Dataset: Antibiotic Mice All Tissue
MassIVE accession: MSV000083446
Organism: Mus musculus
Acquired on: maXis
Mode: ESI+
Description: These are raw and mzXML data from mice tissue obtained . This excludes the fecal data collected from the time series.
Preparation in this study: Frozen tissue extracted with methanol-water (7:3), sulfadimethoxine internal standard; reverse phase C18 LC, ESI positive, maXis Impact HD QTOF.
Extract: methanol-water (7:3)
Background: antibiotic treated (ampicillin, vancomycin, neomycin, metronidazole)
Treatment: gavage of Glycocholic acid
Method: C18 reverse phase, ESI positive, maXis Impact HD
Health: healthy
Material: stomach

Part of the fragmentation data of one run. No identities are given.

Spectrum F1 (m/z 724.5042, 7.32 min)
375.250;1.00
372.243;0.14
376.254;0.12
372.744;0.06
373.246;0.02

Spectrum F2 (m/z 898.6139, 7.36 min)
546.353;1.00
547.356;0.25
487.281;0.23
104.106;0.20
488.283;0.07
548.360;0.06

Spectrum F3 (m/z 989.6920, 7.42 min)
524.370;1.00
525.375;0.39
184.073;0.11
104.106;0.08
526.375;0.04
546.356;0.03
524.265;0.03
466.338;0.03
506.364;0.03
520.351;0.02

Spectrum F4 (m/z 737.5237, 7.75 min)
378.271;1.00
379.273;0.92
383.244;0.80
263.237;0.71
377.268;0.68
383.744;0.41
411.206;0.39
384.246;0.36
337.270;0.28
409.202;0.26

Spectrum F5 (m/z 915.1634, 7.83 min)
263.237;1.00
411.202;0.63
383.245;0.61
383.748;0.55
337.276;0.38
409.207;0.33
245.222;0.27
413.202;0.26
377.266;0.25
560.888;0.22

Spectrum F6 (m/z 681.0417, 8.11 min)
353.267;1.00
351.228;0.55
354.268;0.17
352.242;0.12
351.166;0.04
353.173;0.04
149.127;0.03
331.286;0.03
453.306;0.02
677.492;0.02

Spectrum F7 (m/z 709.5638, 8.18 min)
353.265;1.00
379.280;0.72
377.267;0.72
184.073;0.20
354.269;0.18
378.270;0.15
380.286;0.14
185.074;0.05
355.274;0.03
311.143;0.02

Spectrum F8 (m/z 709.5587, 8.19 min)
353.266;1.00
379.281;0.85
354.271;0.24
377.266;0.18
380.284;0.17
184.072;0.08
378.275;0.04
355.272;0.03
381.287;0.03

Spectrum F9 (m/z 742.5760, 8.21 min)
184.077;1.00
265.257;0.21
413.222;0.18
415.228;0.18
339.297;0.17
266.261;0.12
241.021;0.12
414.232;0.11
381.301;0.08
337.189;0.08

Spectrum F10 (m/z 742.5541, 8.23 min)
385.262;1.00
184.073;0.81
386.263;0.59
385.764;0.55
381.289;0.46
265.256;0.43
380.288;0.43
413.221;0.39
382.296;0.32
386.763;0.28

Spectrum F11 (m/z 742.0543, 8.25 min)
385.261;1.00
184.072;0.83
381.286;0.70
380.285;0.68
385.764;0.55
386.260;0.51
413.223;0.44
265.252;0.42
379.285;0.39
382.291;0.35

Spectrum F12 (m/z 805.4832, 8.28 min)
184.073;1.00
413.213;0.28
284.001;0.14
414.222;0.14
86.095;0.09
406.230;0.08
411.207;0.07
415.214;0.07
259.049;0.07
416.219;0.06

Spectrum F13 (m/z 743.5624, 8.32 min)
184.074;1.00
743.566;0.30
265.255;0.08
413.220;0.06
185.073;0.06
415.210;0.05
109.103;0.05
247.243;0.05
741.552;0.04
386.276;0.04

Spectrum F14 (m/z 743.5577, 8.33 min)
184.074;1.00
743.559;0.31
413.222;0.26
265.254;0.17
339.287;0.10
414.216;0.08
185.078;0.08
415.219;0.05
163.158;0.04
306.278;0.04

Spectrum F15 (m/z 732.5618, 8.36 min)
379.282;1.00
377.266;0.16
184.072;0.16
380.286;0.13
378.267;0.07

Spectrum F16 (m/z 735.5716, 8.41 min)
184.073;1.00
379.285;0.27
377.262;0.10
378.267;0.10
185.075;0.06
351.039;0.04
87.104;0.04
399.233;0.03
381.263;0.03
301.151;0.03

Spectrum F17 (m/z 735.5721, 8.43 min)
184.073;1.00
379.274;0.19
377.265;0.18
378.264;0.07
377.232;0.05
124.068;0.04
319.922;0.04
147.114;0.04
145.124;0.04
265.257;0.04

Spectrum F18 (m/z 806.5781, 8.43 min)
184.073;1.00
258.106;0.22
283.989;0.11
452.307;0.06
267.997;0.05
104.089;0.05
480.332;0.05
374.717;0.04
392.015;0.04
414.249;0.04

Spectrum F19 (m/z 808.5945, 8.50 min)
184.075;1.00
258.110;0.27
480.343;0.11
104.105;0.08
452.318;0.06
101.064;0.04
198.063;0.04
481.351;0.04
133.091;0.04
236.172;0.03

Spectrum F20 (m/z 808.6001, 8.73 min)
184.073;1.00
258.110;0.66
480.352;0.40
104.108;0.27
481.345;0.14
259.111;0.11
453.307;0.09
452.307;0.08
216.059;0.07
184.043;0.06

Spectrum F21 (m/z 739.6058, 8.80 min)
381.299;1.00
184.072;0.93
379.279;0.31
382.304;0.27
377.267;0.11
185.074;0.11
306.279;0.08
460.296;0.06
380.283;0.06
184.042;0.06

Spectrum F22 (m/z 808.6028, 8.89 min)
184.073;1.00
258.110;0.57
104.107;0.32
480.352;0.28
185.085;0.06
259.119;0.06
481.347;0.06
124.999;0.06
216.059;0.06
452.322;0.04

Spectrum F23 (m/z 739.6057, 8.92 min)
184.074;1.00
381.297;0.81
382.304;0.22
377.271;0.08
381.227;0.05
379.280;0.05
383.305;0.05
125.004;0.03
124.978;0.03
417.242;0.03

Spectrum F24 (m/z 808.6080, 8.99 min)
184.075;1.00
258.109;0.81
480.348;0.53
104.109;0.16
481.342;0.14
481.367;0.12
185.074;0.11
216.062;0.11
381.228;0.06
147.099;0.06

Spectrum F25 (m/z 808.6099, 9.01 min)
184.073;1.00
258.108;0.67
480.349;0.35
185.075;0.14
146.975;0.12
259.120;0.11
481.351;0.10
452.318;0.08
427.028;0.05
482.349;0.05

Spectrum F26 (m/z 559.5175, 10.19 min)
559.514;1.00
559.388;0.07

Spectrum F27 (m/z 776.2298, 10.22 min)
355.070;1.00
299.062;0.60
356.070;0.43
371.099;0.39
223.062;0.39
429.087;0.34
357.066;0.23
360.028;0.17
359.029;0.16
445.120;0.15

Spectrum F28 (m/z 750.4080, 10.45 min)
709.382;1.00
711.380;0.54
710.380;0.42
712.386;0.14
184.068;0.08
713.383;0.07
338.292;0.04
337.286;0.04
83.082;0.04
185.070;0.04

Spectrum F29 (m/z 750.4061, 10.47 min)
709.379;1.00
711.385;0.51
710.379;0.43
712.387;0.14
709.307;0.05
709.266;0.05
709.195;0.04
711.212;0.03
184.074;0.03
89.058;0.03

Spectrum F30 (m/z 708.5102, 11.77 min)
607.389;1.00
551.328;0.98
495.262;0.82
663.450;0.81
608.395;0.33
664.449;0.33
552.330;0.29
609.392;0.19
496.270;0.16
497.268;0.09
